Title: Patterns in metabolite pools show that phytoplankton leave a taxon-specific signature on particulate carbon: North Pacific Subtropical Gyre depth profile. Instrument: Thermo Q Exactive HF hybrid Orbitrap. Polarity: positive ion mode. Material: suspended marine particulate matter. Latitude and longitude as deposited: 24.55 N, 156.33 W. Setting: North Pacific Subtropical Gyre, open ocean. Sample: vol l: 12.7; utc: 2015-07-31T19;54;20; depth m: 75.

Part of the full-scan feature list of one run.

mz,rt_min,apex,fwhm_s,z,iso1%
101.108,0.27,3.7e4,28,-,-
117.066,0.28,4.2e5,30,-,-
99.092,0.28,2.4e5,30,-,-
143.082,0.28,1.4e5,30,-,-
160.108,0.28,9.1e4,29,-,-
102.075,0.28,7.3e4,29,-,-
134.064,0.28,4.1e4,29,-,-
128.119,0.28,4.6e5,29,-,-
185.115,0.28,2.3e5,21,-,-
165.114,0.28,1.4e5,29,-,-
153.091,0.28,8.1e4,28,-,-
116.017,0.28,6.4e4,27,-,-
199.119,0.28,4.7e4,29,-,-
213.983,0.28,4.5e4,20,-,-
98.097,0.28,4.4e4,30,-,-
149.133,0.28,3.4e4,27,-,-
194.118,0.29,1.6e5,29,-,-
136.062,0.29,1.3e5,5,-,-
174.124,0.29,7.8e4,29,-,-
131.045,0.29,7.6e4,29,-,-
110.522,0.29,6.7e4,3,-,-
177.055,0.30,3.9e4,28,-,-
152.995,0.30,9.8e4,29,-,-
139.098,0.31,2.2e5,29,-,-
127.106,0.31,8.9e4,29,-,-
146.093,0.31,7.5e4,29,-,-
155.994,0.31,7.0e4,28,-,-
208.191,0.31,4.7e4,25,-,-
143.101,0.31,3.4e4,29,-,-
249.185,0.31,8.7e4,26,-,-
157.086,0.31,5.2e4,28,-,-
148.061,0.31,4.1e4,28,-,-
197.154,0.31,4.1e4,28,-,-
142.134,0.31,3.1e4,28,-,-
171.993,0.32,2.0e5,29,-,-
155.143,0.32,3.6e4,27,-,-
167.129,0.32,1.8e5,29,-,-
164.136,0.32,9.0e4,28,-,-
167.107,0.32,6.6e4,28,-,-
132.085,0.33,1.2e5,29,-,-
196.048,0.33,1.1e5,25,-,-
110.522,0.33,7.1e4,3,-,-
144.138,0.33,4.9e4,27,-,-
241.216,0.33,3.5e4,27,-,-
216.095,0.34,1.3e5,12,-,-
186.185,0.34,8.8e4,30,-,-
169.086,0.34,3.9e4,28,-,-
158.154,0.34,2.3e5,26,-,-
199.988,0.34,1.7e5,28,-,-
214.116,0.35,5.3e4,4,-,-
196.017,0.35,4.5e4,26,-,-
195.102,0.35,4.0e4,27,-,-
159.113,0.35,4.6e4,29,-,-
165.091,0.35,3.5e4,28,-,-
137.988,0.37,4.4e4,28,-,-
99.075,0.37,3.6e4,28,-,-
200.147,0.37,3.2e4,28,-,-
136.062,0.38,1.3e5,2,-,-
139.982,0.39,5.0e4,29,-,-
153.993,0.39,4.4e4,26,-,-
180.990,0.39,3.6e4,29,-,-
155.991,0.40,3.8e4,28,-,-
206.141,0.40,3.5e4,29,-,-
116.082,0.40,1.8e5,29,-,-
213.135,0.40,3.2e4,28,-,-
119.082,0.41,5.0e5,30,1,5
133.097,0.41,2.3e5,29,-,-
133.061,0.41,1.5e5,29,-,-
141.114,0.41,5.7e4,29,-,-
238.130,0.41,4.4e4,29,-,-
155.070,0.41,3.3e4,28,-,-
145.061,0.42,1.5e5,29,-,-
183.989,0.42,3.2e4,17,-,-
214.115,0.43,5.6e4,3,-,-
213.185,0.43,4.8e4,25,-,-
185.117,0.44,3.9e4,24,-,-
110.522,0.44,6.9e4,5,-,-
132.077,0.45,5.1e4,29,-,-
130.069,0.45,3.4e4,28,-,-
135.077,0.47,1.3e5,29,-,-
202.083,0.47,3.2e4,29,-,-
138.480,0.48,1.0e5,2,-,-
125.964,0.49,7.8e4,3,-,-
115.095,0.49,5.4e4,22,-,-
126.972,0.50,9.2e4,4,-,-
110.522,0.50,8.4e4,3,-,-
167.999,0.50,5.0e4,4,-,-
166.991,0.50,3.6e4,2,-,-
143.040,0.50,2.8e5,2,-,-
120.024,0.50,2.2e5,2,-,-
216.096,0.50,1.6e5,11,-,-
158.003,0.50,1.4e5,2,-,-
130.008,0.50,9.1e4,2,-,-
195.123,0.50,8.6e4,21,-,-
148.019,0.50,5.1e4,2,-,-
102.014,0.50,4.0e4,2,-,-
217.107,0.50,3.7e4,26,-,-
214.116,0.51,6.8e4,3,-,-
294.000,0.51,4.6e4,26,-,-
173.092,0.51,6.0e4,29,-,-
120.066,0.51,4.0e4,29,-,-
170.129,0.52,5.1e4,29,-,-
145.097,0.52,1.3e5,29,-,-
123.056,0.52,1.2e5,30,-,-
174.088,0.52,7.1e4,30,-,-
186.124,0.52,4.3e4,29,-,-
149.056,0.52,3.3e4,28,-,-
160.072,0.52,3.2e4,28,-,-
170.093,0.53,1.9e5,29,-,-
134.045,0.53,1.3e5,29,-,-
118.087,0.53,6.3e4,29,-,-
181.122,0.53,4.4e4,26,-,-
177.087,0.53,4.2e4,29,-,-
102.055,0.54,2.6e5,29,-,-
104.071,0.54,1.6e5,29,-,-
195.088,0.54,1.2e5,21,-,-
186.088,0.54,1.0e5,29,-,-
132.066,0.54,9.6e4,29,-,-
339.069,0.54,5.1e4,23,-,-
214.901,0.54,4.7e4,18,-,-
171.102,0.54,3.7e4,3,-,-
195.138,0.54,3.5e4,26,-,-
136.062,0.54,3.6e5,2,-,-
158.093,0.54,1.7e5,29,-,-
98.061,0.54,1.5e5,30,-,-
141.047,0.54,9.6e4,2,-,-
110.522,0.54,5.7e4,2,-,-
213.283,0.54,4.8e4,13,-,-
145.050,0.54,4.7e4,4,-,-
170.985,0.54,4.4e4,28,-,-
188.564,0.54,3.8e4,14,-,-
109.522,0.54,3.7e4,24,-,-
129.979,0.54,3.6e4,28,-,-
122.547,0.54,3.3e4,17,-,-
141.055,0.54,3.1e4,28,-,-
127.050,0.55,1.7e5,30,-,-
176.554,0.55,1.2e5,24,-,-
278.027,0.55,8.2e4,21,-,-
118.069,0.55,6.3e4,26,-,-
184.540,0.55,6.1e4,11,-,-
116.002,0.55,4.9e4,23,-,-
255.011,0.55,4.8e4,26,-,-
114.067,0.55,4.2e5,29,-,-
163.072,0.55,1.2e5,29,-,-
145.035,0.55,5.9e4,28,-,-
175.072,0.55,5.8e4,29,-,-
111.040,0.55,5.7e4,20,-,-
185.104,0.55,4.6e4,29,-,-
227.201,0.55,4.1e4,28,-,-
171.102,0.55,3.2e4,1,-,-
161.056,0.56,4.9e4,29,-,-
141.007,0.58,3.7e5,2,-,-
180.062,0.58,3.2e5,2,-,-
150.028,0.58,2.9e5,1,-,-
157.046,0.58,2.6e5,1,-,-
328.961,0.59,5.0e5,1,-,-
188.987,0.59,2.9e5,1,-,-
279.978,0.59,5.1e5,1,-,-
307.450,0.59,4.8e5,1,-,-
274.460,0.59,4.4e5,1,-,-
248.955,0.59,4.1e5,2,-,-
178.983,0.59,4.0e5,2,-,-
312.283,0.59,4.0e5,2,-,-
469.888,0.59,4.0e5,1,-,-
334.429,0.59,3.7e5,2,-,-
481.396,0.59,3.6e5,2,-,-
333.430,0.59,3.4e5,2,-,-
169.977,0.59,2.6e5,1,-,-
327.612,0.60,4.7e5,1,-,-
298.950,0.60,4.5e5,3,-,-
221.023,0.60,4.3e5,2,-,-
471.867,0.60,4.3e5,2,-,-
283.954,0.60,4.3e5,2,-,-
279.960,0.60,4.3e5,2,-,-
181.979,0.60,4.2e5,3,-,-
207.485,0.60,4.2e5,2,-,-
392.907,0.60,3.8e5,2,-,-
419.412,0.60,3.8e5,2,-,-
286.633,0.60,3.4e5,2,-,-
231.108,0.60,3.3e5,2,-,-
385.904,0.60,3.0e5,2,-,-
315.478,0.60,2.9e5,2,-,-
128.495,0.60,5.0e5,3,-,-
176.524,0.60,4.8e5,2,-,-
300.441,0.60,4.3e5,2,-,-
186.497,0.60,4.3e5,2,-,-
119.490,0.60,4.1e5,3,-,-
161.017,0.60,4.1e5,3,-,-
170.047,0.60,4.0e5,3,-,-
176.028,0.60,4.0e5,2,-,-
144.005,0.60,3.8e5,3,-,-
281.451,0.60,3.8e5,2,-,-
95.546,0.60,3.7e5,2,-,-
140.534,0.60,3.6e5,2,-,-
184.531,0.60,3.4e5,3,-,-
260.555,0.60,3.0e5,3,-,-
246.989,0.60,3.0e5,3,-,-
160.499,0.61,5.1e5,2,-,-
143.007,0.61,5.0e5,3,-,-
324.932,0.61,5.0e5,2,3,63
